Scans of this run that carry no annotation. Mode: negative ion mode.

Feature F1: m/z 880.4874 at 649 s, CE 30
62.088:86 108.050:42 174.955:79 302.819:100 302.841:100 397.989:47 440.973:46 703.225:64 863.709:47

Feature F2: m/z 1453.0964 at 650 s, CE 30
123.937:9 168.042:9 177.138:9 211.000:18 211.011:100 232.855:9 302.823:12 302.839:11 391.801:12 394.198:12 687.545:100

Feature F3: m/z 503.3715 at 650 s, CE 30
148.877:19 302.819:72 302.841:100 364.172:19 409.149:21 430.932:20 503.372:52

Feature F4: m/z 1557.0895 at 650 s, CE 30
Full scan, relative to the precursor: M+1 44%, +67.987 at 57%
116.250:21 142.075:19 174.212:20 184.624:19 201.342:19 201.728:23 206.634:20 213.115:41 213.127:100 219.471:18 227.202:40 228.205:25 238.225:23 247.227:20 255.232:94 300.835:22 302.833:31 327.233:50 377.553:24 397.232:22 717.335:26 809.212:22 849.731:26 1059.772:25 1073.524:23 1199.971:24 1204.251:23 1508.121:29

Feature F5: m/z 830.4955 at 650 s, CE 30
73.058:31 102.014:27 113.930:26 179.889:26 191.780:26 202.036:31 255.233:32 276.114:25 289.097:25 302.823:100 309.074:26 562.846:31 611.522:32 702.167:43

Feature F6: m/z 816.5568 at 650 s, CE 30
57.980:9 62.011:14 111.001:11 112.984:12 211.091:100 281.248:23 302.835:27 588.309:12 616.814:13 731.323:13 759.843:11

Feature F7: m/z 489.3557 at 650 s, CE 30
63.970:27 99.092:27 214.925:67 214.937:63 236.069:27 285.688:29 489.355:100

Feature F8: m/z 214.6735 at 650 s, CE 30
53.046:100

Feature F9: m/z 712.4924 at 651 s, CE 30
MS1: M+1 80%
57.892:35 58.925:31 110.892:35 214.923:100 214.934:67 302.823:40 431.259:42

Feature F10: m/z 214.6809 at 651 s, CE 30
62.065:100 116.144:82 124.993:71 202.203:98

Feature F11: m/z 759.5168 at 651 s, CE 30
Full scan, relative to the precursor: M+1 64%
140.941:31 214.925:100 223.742:29 267.233:44 281.248:41 378.689:28 724.930:29

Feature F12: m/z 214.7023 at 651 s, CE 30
143.035:88 162.982:93 167.094:94 204.237:100

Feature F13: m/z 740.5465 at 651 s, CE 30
52.048:24 60.047:24 62.071:39 93.993:24 190.139:25 198.204:24 211.867:25 227.201:59 241.217:38 255.233:74 288.293:100 302.840:75 321.261:30 399.864:27 486.652:31 489.345:28 491.698:27 638.937:28 702.295:55

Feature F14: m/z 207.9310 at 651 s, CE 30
56.416:85 57.054:81 62.217:100 62.219:89 71.966:74 74.715:79 106.491:81 180.284:91

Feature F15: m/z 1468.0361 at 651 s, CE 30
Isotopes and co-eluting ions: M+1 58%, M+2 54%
159.167:14 208.780:14 250.215:13 255.233:65 283.243:31 302.833:100 327.233:50 345.144:13 547.051:16 715.384:26 962.052:13

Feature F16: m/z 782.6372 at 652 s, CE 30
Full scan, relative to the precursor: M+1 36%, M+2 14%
62.068:10 68.043:10 75.899:8 78.958:23 168.042:64 297.092:9 302.823:32 702.225:13 722.616:100

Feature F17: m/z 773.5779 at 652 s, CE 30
168.042:5 210.993:23 211.006:14 220.109:4 279.233:6 281.248:100 302.834:10 336.045:4 621.498:4 633.272:4 713.565:7

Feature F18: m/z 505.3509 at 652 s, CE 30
81.944:15 116.872:15 210.980:67 210.995:100 249.030:16 251.148:17 302.820:18 302.838:24 350.666:15 361.330:17 400.345:16 460.175:14

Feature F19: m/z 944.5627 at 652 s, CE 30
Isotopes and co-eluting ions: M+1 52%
78.047:21 112.985:26 124.034:25 198.960:21 302.836:100 346.106:21 359.209:22 580.424:24 589.775:24 619.732:23 636.948:26 702.765:27

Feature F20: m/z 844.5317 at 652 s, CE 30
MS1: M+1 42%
62.062:42 92.013:26 112.985:39 132.019:26 302.835:100 442.805:29 467.377:25 511.876:27 512.759:35 584.284:26 667.201:31 750.393:29 790.826:28

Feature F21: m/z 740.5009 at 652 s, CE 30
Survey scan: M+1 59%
60.928:23 62.082:20 102.071:21 220.043:23 227.201:58 234.973:25 236.252:24 241.217:29 249.908:26 255.233:80 261.723:27 288.293:100 300.167:25 302.817:49 302.838:56 534.640:26 622.365:27 701.930:31

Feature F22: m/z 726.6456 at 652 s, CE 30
62.057:39 95.082:19 226.104:21 238.005:24 279.232:100 302.813:22 302.833:95 355.281:28 386.185:24 414.940:22 426.422:24 456.791:25 469.379:24 584.839:22 636.974:24

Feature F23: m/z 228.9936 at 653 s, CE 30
62.066:14 93.010:7 112.984:100 132.991:12 182.988:56 185.146:10 202.886:9

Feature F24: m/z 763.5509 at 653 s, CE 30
59.013:7 62.064:3 65.060:3 140.011:18 169.204:3 177.164:4 196.038:13 227.247:3 229.196:6 255.233:100 256.236:64 283.243:28 284.246:28 302.831:12 320.273:4 327.232:30 328.236:29 452.278:5 453.284:8 518.101:3 602.143:4 713.532:4

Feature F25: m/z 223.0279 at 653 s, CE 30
57.906:29 59.069:31 142.836:30 156.134:33 223.028:100

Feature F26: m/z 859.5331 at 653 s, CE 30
62.076:24 67.055:20 71.932:21 90.892:25 120.130:22 161.996:25 247.836:23 302.834:100 305.250:32 350.743:22 431.138:24 446.915:23 454.443:22 470.446:27 603.662:24 609.426:26 701.853:30 759.641:25 803.997:25

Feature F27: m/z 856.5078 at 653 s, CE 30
60.995:19 62.078:27 64.909:22 102.983:23 158.903:20 302.833:100 447.020:22 590.189:21 659.362:23 702.448:34

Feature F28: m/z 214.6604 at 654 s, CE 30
61.991:89 104.128:98 211.210:100

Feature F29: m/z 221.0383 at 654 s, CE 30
51.911:61 62.092:100 95.045:63 123.051:54 199.773:64 201.876:66 208.776:68

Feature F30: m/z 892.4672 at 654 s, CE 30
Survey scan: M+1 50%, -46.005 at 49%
154.806:17 205.931:20 225.868:18 302.832:100 304.704:18 354.030:20 354.812:21 370.999:17 541.074:20 558.625:19 703.606:27 841.612:21

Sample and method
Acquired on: Thermo Q Exactive HF-X Orbitrap
Study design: Hep3B liver cells expressing wild type or I148M mutant PNPLA3 were grown with or without oleic acid to study effects on the cellular lipidome. The design crosses genotype with oleic acid supplementation, with three biological replicates and technical injections each.
Sample: run type: pooled QC; method: data-dependent MS2, negative mode; material: Hep3B Cells; chromatography: Reversed phase; Thermo Accucore C30 (150 x 2.1mm,2.6um)
Dataset: Hep3B PNPLA3 wild type and PNPLA3(I148M) lipidomics
Repository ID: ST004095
